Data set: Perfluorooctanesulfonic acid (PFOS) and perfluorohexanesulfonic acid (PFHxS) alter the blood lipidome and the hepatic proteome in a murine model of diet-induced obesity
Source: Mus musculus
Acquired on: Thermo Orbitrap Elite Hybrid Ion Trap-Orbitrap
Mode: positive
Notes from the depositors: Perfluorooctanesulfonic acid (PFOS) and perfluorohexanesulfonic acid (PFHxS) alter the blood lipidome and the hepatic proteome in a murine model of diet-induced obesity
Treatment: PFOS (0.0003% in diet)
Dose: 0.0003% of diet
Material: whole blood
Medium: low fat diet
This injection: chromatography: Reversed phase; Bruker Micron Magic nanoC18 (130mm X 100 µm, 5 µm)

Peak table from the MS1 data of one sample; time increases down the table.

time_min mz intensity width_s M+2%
34.62 368.103 2.2e3 32 -
34.62 379.245 2.0e3 184 -
34.62 370.314 2.0e3 106 -
34.62 485.324 1.3e3 139 -
34.66 462.213 9.0e3 32 -
34.66 423.235 3.8e3 25 -
34.66 533.096 2.0e3 43 -
34.66 383.242 1.6e3 26 -
34.66 530.138 1.5e3 95 -
34.66 361.266 1.4e3 53 -
34.70 504.118 2.1e4 13 -
34.70 443.150 7.5e3 20 -
34.70 417.048 5.3e3 13 -
34.70 394.114 2.0e3 30 -
34.70 417.282 1.6e3 69 -
34.72 449.167 1.6e4 23 -
34.72 350.144 4.4e3 27 -
34.72 387.088 2.0e3 28 -
34.72 434.145 1.1e3 25 -
34.72 776.230 1.1e3 25 -
34.72 675.377 1.0e3 31 -
34.78 375.047 6.5e3 24 -
34.78 441.178 5.7e3 17 -
34.78 393.262 1.7e3 171 -
34.78 434.882 1.1e3 20 -
34.78 441.105 1.0e3 22 -
34.84 413.230 1.4e3 134 -
34.84 369.124 1.2e3 43 -
34.84 609.307 1.2e3 68 -
34.84 473.324 1.1e3 23 -
34.91 381.279 1.1e4 161 -
34.91 403.245 1.1e4 137 -
34.91 530.419 5.6e3 14 -
34.91 435.134 3.3e3 14 -
34.91 558.316 2.4e3 147 -
34.91 428.891 1.8e3 48 -
34.91 564.106 1.3e3 68 -
34.95 500.313 3.9e3 88 -
34.95 487.302 3.4e3 182 -
34.95 416.096 3.2e3 54 -
34.95 398.082 2.6e3 138 -
34.95 439.230 1.9e3 159 -
34.95 351.197 1.4e3 90 -
34.95 580.103 1.3e3 18 -
35.02 425.157 1.8e4 17 -
35.02 362.913 8.2e3 143 -
35.02 447.271 3.6e3 167 -
35.06 562.110 5.1e3 149 -
35.06 367.245 4.7e3 27 -
35.06 493.048 1.4e3 35 -
35.06 397.257 1.2e3 15 -
35.06 489.302 1.2e3 10 -
35.06 697.359 1.2e3 108 -
35.09 378.118 4.1e3 177 -
35.09 575.103 3.9e3 99 -
35.09 557.172 2.5e3 154 -
35.09 541.312 2.0e3 102 -
35.09 371.257 2.0e3 95 -
35.09 652.392 1.3e3 10 -
35.09 577.101 1.3e3 88 -
35.09 631.351 1.3e3 40 -
35.09 437.235 1.2e3 59 -
35.09 389.305 1.1e3 51 -
35.09 488.306 1.1e3 39 -
35.09 571.359 1.1e3 23 -
35.09 578.125 1.0e3 34 -
35.12 532.112 4.5e3 8 -
35.12 525.317 1.2e3 62 -
35.12 353.248 1.1e3 32 -
35.12 674.405 1.0e3 25 -
35.17 405.261 8.0e3 111 -
35.17 460.197 5.8e3 66 -
35.17 423.289 4.1e3 9 -
35.17 367.263 2.7e3 159 -
35.17 384.289 1.7e3 91 -
35.17 352.104 1.4e3 38 -
35.17 385.292 1.4e3 8 -
35.17 515.297 1.1e3 17 -
35.17 497.343 1.1e3 19 -
35.17 434.145 1.1e3 31 -
35.20 518.323 8.9e3 68 -
35.20 355.261 2.3e3 59 -
35.20 576.103 1.7e3 77 -
35.23 356.218 5.4e3 10 -
35.23 536.333 4.6e3 174 -
35.23 537.148 4.3e3 137 -
35.23 398.066 3.2e3 16 -
35.23 383.219 1.5e3 128 -
35.23 481.158 1.3e3 24 -
35.23 522.354 1.2e3 43 -
35.23 529.899 1.2e3 92 -
35.23 524.274 1.2e3 31 -
35.23 487.340 1.1e3 97 -
35.23 491.068 9.4e2 27 -
35.30 413.096 5.3e3 55 -
35.30 385.273 4.6e3 124 -
35.30 550.312 2.8e3 116 -
35.30 451.186 2.4e3 38 -
35.30 461.200 1.6e3 55 -
35.37 533.097 2.0e4 16 -
35.37 488.110 1.9e4 131 -
35.37 628.192 9.0e3 99 34
35.37 551.107 6.3e3 12 -
35.37 573.088 3.8e3 12 -
35.37 367.085 1.7e3 150 -
35.37 446.217 1.6e3 68 -
35.37 851.249 1.3e3 52 -
35.37 393.189 9.3e2 16 -
35.42 425.157 2.2e4 10 -
35.42 530.419 3.9e3 12 -
35.42 621.415 2.0e3 12 -
35.42 489.318 1.5e3 181 -
35.42 405.938 1.3e3 125 -
35.42 406.350 1.3e3 24 -
35.42 434.082 1.2e3 48 -
35.42 397.258 1.2e3 16 -
35.44 439.266 1.4e3 7 -
35.44 409.256 1.3e3 22 -
35.44 545.113 1.2e3 14 -
35.44 620.290 1.1e3 37 -
35.47 448.099 1.3e3 49 -
35.49 410.327 1.6e3 22 -
35.49 631.191 1.4e3 68 -
35.49 704.210 1.3e3 32 -
35.56 384.097 8.8e3 11 -
35.56 373.104 3.1e3 119 -
35.56 375.251 2.7e3 166 -
35.56 443.233 1.4e3 14 -
35.56 359.257 1.0e3 11 -
35.56 532.383 9.2e2 28 -
35.61 359.101 9.6e3 12 -
35.61 467.314 1.2e3 64 -
35.61 363.917 1.1e3 17 -
35.61 449.097 1.0e3 17 -
35.66 350.202 2.1e3 18 -
35.66 595.134 1.6e3 95 -
35.66 360.066 1.3e3 30 -
35.66 511.339 1.2e3 23 -
35.66 416.097 1.1e3 14 -
35.66 856.204 1.1e3 18 -
35.66 503.333 8.6e2 16 -
35.70 361.234 1.4e4 161 -
35.70 419.277 6.5e3 186 -
35.70 532.113 4.5e3 13 -
35.70 393.207 2.3e3 23 -
35.70 560.333 1.4e3 41 -
35.70 384.334 1.2e3 40 -
35.70 357.241 1.0e3 17 -
35.70 417.282 9.7e2 15 -
35.70 414.119 8.6e2 19 -
35.75 585.374 5.0e3 47 -
35.75 365.320 4.2e3 90 -
35.75 368.295 2.0e3 47 -
35.75 459.078 1.1e3 14 -
35.75 363.304 9.5e2 28 -
35.82 429.217 3.3e3 20 -
35.82 542.322 3.3e3 141 -
35.82 474.040 9.0e2 21 -
35.86 405.166 2.6e3 7 -
35.86 525.317 1.3e3 34 -
35.86 396.157 1.2e3 26 -
35.86 364.217 1.2e3 22 -
35.86 833.238 1.1e3 26 -
35.89 603.333 1.9e3 11 -
35.89 691.384 1.8e3 9 -
35.89 524.312 1.2e3 61 -
35.91 647.358 2.1e3 11 -
35.91 730.455 1.7e3 9 -
35.91 735.410 1.7e3 7 -
35.91 433.090 1.3e3 24 -
35.91 353.247 1.0e3 16 -
35.91 741.385 7.9e2 7 -
35.97 382.208 2.1e3 27 -
35.97 376.725 1.5e3 12 -
36.02 768.535 1.5e4 11 -
36.02 751.509 1.4e4 11 -
36.02 414.215 1.3e4 14 10
36.02 421.317 9.1e3 12 -
36.02 358.248 8.9e3 12 -
36.02 449.348 2.7e3 11 -
36.02 477.379 2.5e3 12 -
36.02 375.858 2.0e3 14 -
36.02 375.756 1.7e3 14 -
36.02 376.664 1.7e3 16 -
36.02 375.904 1.7e3 14 -
36.02 528.198 1.4e3 27 -
36.11 419.240 7.0e3 14 -
36.11 464.207 2.0e3 25 -
36.16 393.298 1.3e4 30 -
36.16 350.987 1.2e4 15 -
36.16 383.079 4.9e3 12 -
36.16 352.985 3.0e3 10 -
36.16 659.396 1.3e3 40 -
36.22 634.450 3.4e3 52 -
36.22 590.423 3.1e3 56 -
36.22 375.214 2.7e3 77 -
36.22 639.405 2.3e3 88 -
36.22 397.275 2.2e3 90 -
36.22 766.535 2.0e3 271 -
36.22 357.260 1.8e3 282 -
